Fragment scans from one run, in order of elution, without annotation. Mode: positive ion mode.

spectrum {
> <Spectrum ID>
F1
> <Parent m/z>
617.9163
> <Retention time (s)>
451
m/z	Rel. Int.
614.4131	1000
584.3881	908
175.1361	798
131.0738	793
616.3372	787
233.1757	732
584.8828	620
117.0981	571
591.3911	506
591.8928	440
615.3909	416
87.0490	362
103.0452	351
405.2111	348
}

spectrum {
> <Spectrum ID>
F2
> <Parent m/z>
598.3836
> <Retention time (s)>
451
m/z	Rel. Int.
598.3813	1000
175.1368	37
562.3715	30
117.0952	25
103.0439	18
131.0761	18
569.3767	17
562.8706	16
419.2288	16
535.3144	13
569.8856	12
477.2640	12
563.3745	11
313.1970	10
}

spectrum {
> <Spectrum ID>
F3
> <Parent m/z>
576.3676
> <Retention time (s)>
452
m/z	Rel. Int.
576.3680	1000
540.3522	42
117.0953	30
540.8563	29
547.3666	19
131.0743	16
573.3597	16
491.2799	15
375.2023	14
175.1349	13
433.2421	13
103.0434	11
541.3644	10
317.1562	9
}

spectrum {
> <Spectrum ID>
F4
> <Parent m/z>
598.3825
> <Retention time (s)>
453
m/z	Rel. Int.
598.3818	1000
117.0948	30
103.0435	22
175.1368	16
477.2719	15
313.2071	13
157.1091	13
595.4615	13
361.1863	12
593.3524	12
535.3130	11
419.2224	11
569.8824	10
562.3655	10
}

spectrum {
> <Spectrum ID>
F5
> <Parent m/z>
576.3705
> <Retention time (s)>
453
m/z	Rel. Int.
576.3683	1000
547.3679	32
433.2397	23
175.1370	21
540.3615	20
117.0948	20
375.2008	20
547.8745	19
233.1779	16
573.3624	15
317.1630	12
549.3203	12
540.8591	12
131.0776	10
}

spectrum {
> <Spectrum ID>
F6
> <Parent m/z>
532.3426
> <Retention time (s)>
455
m/z	Rel. Int.
532.3419	1000
496.3334	383
496.8390	163
131.0751	87
497.3344	75
529.3502	41
201.0961	28
530.3674	27
496.2693	26
117.0964	25
}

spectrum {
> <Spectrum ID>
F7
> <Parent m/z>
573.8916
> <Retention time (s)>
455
m/z	Rel. Int.
547.3643	1000
117.0948	920
175.1358	777
540.3589	682
375.2018	624
491.2832	589
433.2392	497
547.8781	484
131.0730	443
570.3781	430
276.0668	411
571.3978	411
549.3239	392
572.3354	373
}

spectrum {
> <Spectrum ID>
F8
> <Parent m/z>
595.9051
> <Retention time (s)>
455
m/z	Rel. Int.
592.3969	1000
117.0962	883
569.3772	719
131.0758	644
592.9010	641
562.3769	587
103.0435	560
175.1396	518
593.3800	473
419.2279	431
361.1790	422
569.8895	413
233.1785	386
462.2757	383
}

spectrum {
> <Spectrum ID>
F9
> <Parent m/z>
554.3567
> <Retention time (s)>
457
m/z	Rel. Int.
554.3562	1000
525.3546	53
175.1368	26
117.0965	25
525.8575	24
389.2166	24
526.3579	24
518.3473	18
447.2561	18
505.2942	17
487.3254	16
131.0742	14
313.1969	13
99.0863	11
}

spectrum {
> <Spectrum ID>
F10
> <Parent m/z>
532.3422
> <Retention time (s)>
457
m/z	Rel. Int.
532.3434	1000
496.3267	333
496.8345	180
497.3382	101
131.0731	87
117.0953	54
529.3414	39
223.1326	34
121.1077	33
104.1098	31
259.1406	28
403.2252	27
117.0586	26
}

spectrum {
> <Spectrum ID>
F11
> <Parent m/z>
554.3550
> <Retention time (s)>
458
m/z	Rel. Int.
554.3545	1000
525.3517	65
117.0952	34
525.8542	30
389.2169	20
447.2578	18
505.2990	16
518.8489	14
175.1350	13
331.2154	13
117.0596	13
233.1779	12
331.1727	12
526.3499	10
}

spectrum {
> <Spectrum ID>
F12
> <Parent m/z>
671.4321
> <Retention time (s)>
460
m/z	Rel. Int.
671.4293	1000
175.1370	55
117.0957	39
635.9141	24
635.4215	20
449.2389	19
187.1115	18
313.2056	17
642.9274	17
131.0743	15
348.2878	15
642.4257	14
565.3259	13
157.1279	13
}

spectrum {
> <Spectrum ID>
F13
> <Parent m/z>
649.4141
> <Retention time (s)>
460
m/z	Rel. Int.
649.4162	1000
117.0958	41
613.4066	34
131.0747	34
175.1370	30
335.2581	29
620.4136	27
613.9000	24
99.0858	18
186.1284	16
646.4745	16
647.4358	15
233.1773	14
620.9203	14
}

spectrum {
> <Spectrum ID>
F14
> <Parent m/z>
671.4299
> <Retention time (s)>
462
m/z	Rel. Int.
671.4295	1000
117.0953	43
175.1372	35
348.2928	31
233.1786	24
131.0743	21
333.1562	18
623.3682	18
642.9209	17
186.1282	17
642.4294	17
103.0441	16
565.3196	15
313.2021	15
}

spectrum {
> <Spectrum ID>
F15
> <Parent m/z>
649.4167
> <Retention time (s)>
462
m/z	Rel. Int.
649.4168	1000
117.0956	43
175.1360	32
646.4693	19
613.4079	18
647.4189	18
620.4080	17
389.2545	15
131.0746	15
103.0439	13
233.1775	13
637.3773	13
620.9131	12
157.1094	12
}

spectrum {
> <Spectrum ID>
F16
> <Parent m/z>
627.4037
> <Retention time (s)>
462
m/z	Rel. Int.
627.4030	1000
117.0957	32
175.1370	25
598.4013	17
131.0740	15
591.3913	15
598.9017	14
419.2268	14
361.1868	13
103.0454	13
477.2680	11
591.8958	11
233.1762	11
186.1289	10
}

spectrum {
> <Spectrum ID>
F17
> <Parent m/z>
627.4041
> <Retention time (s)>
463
m/z	Rel. Int.
627.4030	1000
117.0955	28
175.1372	25
598.4003	20
419.2256	17
361.1854	16
591.3885	15
477.2722	15
233.1779	14
131.0749	13
598.8968	12
535.3094	11
313.2007	11
593.3467	11
}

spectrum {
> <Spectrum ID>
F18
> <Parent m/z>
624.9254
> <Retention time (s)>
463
m/z	Rel. Int.
117.0961	1000
622.0266	697
598.4014	670
175.1377	599
103.0439	466
361.1849	461
593.3487	458
621.4092	416
477.2716	393
233.1775	371
419.2302	348
598.9030	345
591.3979	336
535.3129	309
}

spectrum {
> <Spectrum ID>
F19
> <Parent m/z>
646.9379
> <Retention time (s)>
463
m/z	Rel. Int.
643.4312	1000
471.3820	613
117.0956	503
643.9296	422
175.1372	403
637.3788	272
233.1771	266
644.4420	260
620.4203	258
335.2600	231
405.2091	230
103.0455	224
389.2563	190
463.2548	180
}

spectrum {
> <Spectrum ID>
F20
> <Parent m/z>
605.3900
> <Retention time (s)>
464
m/z	Rel. Int.
605.3897	1000
165.0953	87
117.0957	30
576.3933	25
175.1369	24
569.3828	20
375.1994	19
433.2453	16
491.2814	14
603.3945	13
233.1787	12
569.8812	11
317.1589	11
131.0748	11
}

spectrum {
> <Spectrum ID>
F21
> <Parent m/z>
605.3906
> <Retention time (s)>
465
m/z	Rel. Int.
605.3898	1000
165.0940	51
117.0957	32
175.1372	24
576.3896	21
433.2415	20
549.3240	18
576.8884	17
603.4205	16
569.3775	15
375.2035	15
602.3795	14
99.0854	12
317.1607	12
}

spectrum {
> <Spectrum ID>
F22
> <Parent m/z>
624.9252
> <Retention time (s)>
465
m/z	Rel. Int.
622.0296	1000
117.0956	954
621.4107	915
175.1368	673
598.3964	647
361.1855	508
419.2287	482
593.3527	404
131.0746	346
103.0448	340
621.9154	336
477.2597	303
115.0801	294
535.3066	291
}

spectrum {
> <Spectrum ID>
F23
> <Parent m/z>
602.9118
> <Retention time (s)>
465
m/z	Rel. Int.
165.0950	1000
117.0964	985
491.2805	822
175.1370	689
433.2430	602
599.4013	586
233.1804	585
375.2010	545
576.3842	507
549.3251	458
569.3832	425
599.9060	402
103.0445	387
601.3583	377
}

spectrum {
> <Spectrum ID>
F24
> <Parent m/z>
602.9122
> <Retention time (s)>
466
m/z	Rel. Int.
165.0945	1000
117.0959	947
599.4003	938
576.3860	746
599.9006	702
175.1399	678
601.4046	618
375.1990	532
433.2433	492
157.1075	459
161.0848	426
233.1782	408
103.0439	391
542.6875	391
}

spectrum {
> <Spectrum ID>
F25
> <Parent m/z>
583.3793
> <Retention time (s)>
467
m/z	Rel. Int.
583.3760	1000
554.3769	43
117.0958	36
554.8781	33
547.3786	21
447.2637	18
175.1367	17
389.2205	15
555.3802	15
547.8671	14
505.2993	13
563.3433	11
233.1774	10
447.3047	10
}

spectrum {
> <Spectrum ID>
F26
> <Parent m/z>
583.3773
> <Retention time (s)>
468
m/z	Rel. Int.
583.3774	1000
554.3721	45
554.8787	27
117.0948	22
447.2628	21
175.1376	17
389.2177	16
313.1999	13
555.3762	12
331.1746	12
505.2982	11
117.0603	11
547.3637	9
563.3407	9
}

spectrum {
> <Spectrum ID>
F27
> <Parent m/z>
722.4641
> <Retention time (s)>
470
m/z	Rel. Int.
722.4646	1000
117.0958	66
175.1362	47
609.3458	24
157.1075	21
331.2110	20
115.0787	18
447.2927	18
131.0755	18
186.1275	17
719.5074	17
233.1789	17
693.4758	16
319.1401	15
}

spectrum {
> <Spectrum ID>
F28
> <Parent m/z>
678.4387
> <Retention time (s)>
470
m/z	Rel. Int.
678.4377	1000
117.0957	63
175.1374	39
131.0746	21
233.1770	19
649.4282	18
637.3810	18
347.1754	15
463.2525	15
675.4624	14
99.0849	13
331.2117	13
108.0909	13
642.4326	13
}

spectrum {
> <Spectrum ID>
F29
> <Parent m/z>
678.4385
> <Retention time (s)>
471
m/z	Rel. Int.
678.4380	1000
117.0960	65
175.1370	38
103.0431	19
521.2966	17
637.3728	16
649.4437	16
233.1777	15
649.9393	15
255.1606	14
347.1725	13
313.2008	13
331.2129	13
642.4293	12
}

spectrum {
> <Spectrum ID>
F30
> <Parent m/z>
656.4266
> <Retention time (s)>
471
m/z	Rel. Int.
656.4242	1000
175.1369	42
117.0964	42
651.3955	20
233.1777	19
620.4153	19
131.0751	16
627.4235	16
535.3109	16
419.2266	16
593.3503	14
361.1877	13
477.2675	12
205.1116	11
}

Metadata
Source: Mus musculus
MS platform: impact
Material: feces
Extract: 50% methanol
Treatment: uninfected control
Method: LC-MS C18 positive ESI, maXis Impact
Infection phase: post
Latitude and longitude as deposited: 32.84 N, 117.26 W
Health: healthy
Time: day 7 post-infection
